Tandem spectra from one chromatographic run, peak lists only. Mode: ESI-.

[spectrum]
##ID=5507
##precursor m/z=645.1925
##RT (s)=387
214.0470,100
408.1598,999
645.1952,84

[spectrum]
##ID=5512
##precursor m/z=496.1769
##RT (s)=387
154.0627,999
214.0448,104

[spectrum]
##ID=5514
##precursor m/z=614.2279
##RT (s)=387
150.0447,129
153.1032,129
210.9948,129
214.0448,515
231.0758,386
295.1026,257
296.0496,257
344.0280,257
349.1500,129
349.2183,129
350.9614,129
367.1944,129
378.1529,129
412.0237,129
451.0816,129
473.0324,129
491.9640,129
492.0045,129
555.0023,129
588.0636,129
588.1147,999
588.2885,129

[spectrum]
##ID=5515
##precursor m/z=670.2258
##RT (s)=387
212.1066,77
214.0551,103
295.1412,77
299.0916,128
415.1556,51
415.1757,470
415.1929,103
433.1926,999
434.2109,51
517.1937,51
610.0735,51
614.1966,103
614.2349,77

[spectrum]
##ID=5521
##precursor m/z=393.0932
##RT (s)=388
109.0381,200
140.0033,200
152.9989,400
154.0627,599
155.0584,200
156.0433,200
156.0609,200
167.0393,200
202.1117,200
214.0490,999
215.0513,400
215.1420,200
216.0498,400
297.0780,200
301.1387,200

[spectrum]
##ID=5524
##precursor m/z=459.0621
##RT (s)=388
96.0108,213
117.0140,107
117.0247,53
119.0305,53
140.0150,53
152.9954,53
153.0702,53
154.0609,107
175.0158,53
176.0378,53
179.0484,266
183.0699,53
195.0706,107
197.0538,107
202.0738,107
212.0963,802
295.1412,999
299.0745,160
299.0916,160
313.1555,266
385.0424,107
433.1838,160

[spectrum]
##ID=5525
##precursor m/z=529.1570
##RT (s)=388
119.0305,71
205.0488,141
214.0448,71
247.0595,71
277.0638,71
295.1340,71
307.0808,141
349.0791,141
349.0948,212
409.1253,71
444.2616,71
459.0699,71
469.1287,141
529.1527,999

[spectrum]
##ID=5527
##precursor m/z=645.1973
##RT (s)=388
157.0595,59
187.0707,59
214.0490,147
328.0464,59
378.1475,59
408.1652,999
409.1594,59
634.0612,88
634.0860,59
645.1984,117

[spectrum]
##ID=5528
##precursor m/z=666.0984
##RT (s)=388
110.9805,399
111.0161,399
176.0360,200
214.0448,399
328.0158,200
337.0401,599
346.0508,200
398.9969,399
408.1709,999
413.0711,200
451.0608,200
554.0692,200
634.0577,399
645.2056,399
645.2948,200

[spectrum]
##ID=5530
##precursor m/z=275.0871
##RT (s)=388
97.0435,999
115.0088,999
115.0495,999
132.0301,500
214.9854,500

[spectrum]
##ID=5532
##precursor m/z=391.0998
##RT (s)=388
78.9588,109
140.0084,269
152.9937,120
154.0610,743
214.0490,999

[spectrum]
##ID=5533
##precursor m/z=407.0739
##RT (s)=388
78.9588,122
78.9663,61
93.0450,61
100.0437,61
137.0366,61
140.0134,412
152.9972,153
154.0627,892
157.0648,92
171.0145,61
214.0490,999

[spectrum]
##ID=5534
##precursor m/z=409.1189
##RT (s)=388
59.0147,140
89.0246,140
100.0395,140
101.0215,186
101.0413,93
113.0716,93
119.0352,140
140.0100,93
143.0457,93
154.0575,186
157.0631,999
158.0596,233
187.0439,93
187.0766,140
188.0773,233
214.0490,186
216.0478,93
247.0640,93
322.1259,93
349.0819,93
379.1456,140
409.1141,513

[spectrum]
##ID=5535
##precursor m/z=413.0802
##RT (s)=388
89.0220,200
134.0397,400
140.0184,200
152.9937,200
154.0575,599
157.0596,200
176.0435,599
188.0734,400
188.0831,200
214.0490,999
331.0744,200
354.0190,200
409.0999,200
409.1567,200

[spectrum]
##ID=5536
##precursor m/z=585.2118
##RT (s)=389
157.0578,102
187.0612,102
214.0511,305
215.0493,102
310.0997,102
363.0597,102
378.1285,102
378.1558,102
387.0221,102
408.1597,999
409.1028,102
409.1710,203
430.1362,203
494.2451,102
526.1028,102

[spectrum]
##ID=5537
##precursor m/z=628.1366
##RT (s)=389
154.0575,487
214.0470,563
251.0110,97
391.0935,999
408.1569,390
430.1449,97
451.0699,195
451.0967,195
472.9837,97
473.0509,97
628.1453,97

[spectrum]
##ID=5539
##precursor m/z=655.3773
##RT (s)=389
96.9715,41
111.0161,122
134.0511,81
158.9211,41
210.9949,81
214.0429,122
305.0185,162
328.0414,81
346.0588,81
366.9846,41
406.9711,41
418.1761,81
451.0699,41
462.0403,41
462.0675,41
499.0110,41
520.9876,41
522.0240,41
611.3481,999
612.3387,81
634.0615,207
655.3749,203

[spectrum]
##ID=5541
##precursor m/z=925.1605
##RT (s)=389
111.0191,120
134.0495,239
214.0470,239
305.0087,120
328.0363,239
451.0818,925
611.3551,239
612.3387,239
634.0686,120
656.0441,780
656.0657,478
688.0461,120
689.0638,120
865.0118,120
925.1522,999

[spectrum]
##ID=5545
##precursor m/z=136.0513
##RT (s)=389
60.0196,999

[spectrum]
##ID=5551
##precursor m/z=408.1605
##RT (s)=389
54.0359,46
58.0279,92
59.0168,297
71.0172,46
74.0278,46
89.0259,246
100.0395,599
101.0144,69
101.0243,135
113.0701,164
119.0336,364
125.0687,46
142.0458,46
143.0490,373
145.0322,46
155.0620,46
157.0631,999
160.0639,69
187.0747,761
321.1254,92
378.1476,242
408.1597,360

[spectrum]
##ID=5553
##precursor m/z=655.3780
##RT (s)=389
78.9588,44
111.0176,334
134.0479,131
192.9842,44
210.9887,44
287.0195,88
298.1495,44
305.0087,175
305.0259,219
315.3851,44
328.0363,219
346.0588,131
346.0693,44
406.9740,131
408.0008,44
462.0373,88
521.0004,88
522.0497,88
611.3481,999
613.0552,88
634.0651,701
655.3713,219

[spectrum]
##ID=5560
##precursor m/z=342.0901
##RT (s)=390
137.0349,77
154.0645,999
165.0459,58

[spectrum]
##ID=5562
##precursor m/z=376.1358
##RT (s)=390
59.0114,200
96.0040,200
111.0561,200
131.0325,200
138.9695,200
140.0100,200
153.0632,200
154.0627,400
155.0409,999
155.0549,400
176.0379,200
177.0386,200
179.0485,799
179.0597,200
194.0828,200
214.0490,200
238.0829,400
299.0795,200

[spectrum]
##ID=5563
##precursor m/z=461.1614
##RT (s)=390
96.0081,500
154.0557,500
155.0462,500
171.0347,500
179.0447,500
202.0838,500
214.0531,999
229.0830,500
229.1064,999
246.9866,500
259.1096,500
302.1247,500
326.0390,500
338.1038,500
356.1160,999
373.1475,500
401.1498,500
413.1255,500
431.1421,500
431.2121,500

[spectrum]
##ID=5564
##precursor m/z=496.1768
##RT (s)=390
154.0627,999

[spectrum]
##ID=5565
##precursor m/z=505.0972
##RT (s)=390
100.0409,54
130.0340,54
134.0462,623
135.0420,54
137.0300,54
154.0627,999
155.0409,54
155.0672,54
179.0522,54
214.0470,54
328.0414,216
328.0541,162
339.0605,54
349.0949,54
461.1799,54
496.1368,54
505.0968,108

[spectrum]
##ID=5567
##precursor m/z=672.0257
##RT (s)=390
96.9701,98
111.0176,98
111.0265,49
134.0462,98
174.9787,98
192.9842,49
210.9948,49
305.0111,98
314.0340,49
328.0541,147
346.0431,49
375.0771,49
422.9276,49
424.0438,49
522.0111,49
522.0368,49
629.0083,49
672.0262,999

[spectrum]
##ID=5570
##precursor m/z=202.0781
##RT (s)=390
41.9960,250
58.0258,250
59.0179,500
72.0428,250
73.0433,999
74.0229,500
85.0295,250
99.0567,250
109.0352,250
112.0326,250
116.0751,500
127.0549,500
160.0656,250

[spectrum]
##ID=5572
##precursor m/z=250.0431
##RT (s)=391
59.0157,316
61.9850,79
72.9881,79
72.9953,237
74.0253,158
81.0438,158
81.0514,79
93.0450,237
108.0558,158
109.0381,158
110.0735,158
118.0469,237
136.0547,79
137.0349,395
154.0557,999
160.0070,79
161.0360,79
176.0379,79
179.0635,158

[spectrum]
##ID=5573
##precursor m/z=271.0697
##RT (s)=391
42.9999,155
78.9601,999
96.9701,155
110.0794,155
120.0137,155
152.9885,155
154.0575,155
154.0697,155
171.0016,310
197.0243,155
250.1390,310

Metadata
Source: Homo sapiens
MS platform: ABI Sciex 6600 TripleTOF
Genotype: wild type
Strain: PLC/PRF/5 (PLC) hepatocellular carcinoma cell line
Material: Cultured cells
This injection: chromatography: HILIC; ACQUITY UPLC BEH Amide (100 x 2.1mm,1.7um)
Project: A Mammalian Conserved Circular RNA CircLARP2 Regulates Hepatocellular Carcinoma Metastasis and Lipid Metabolism (Part 1)
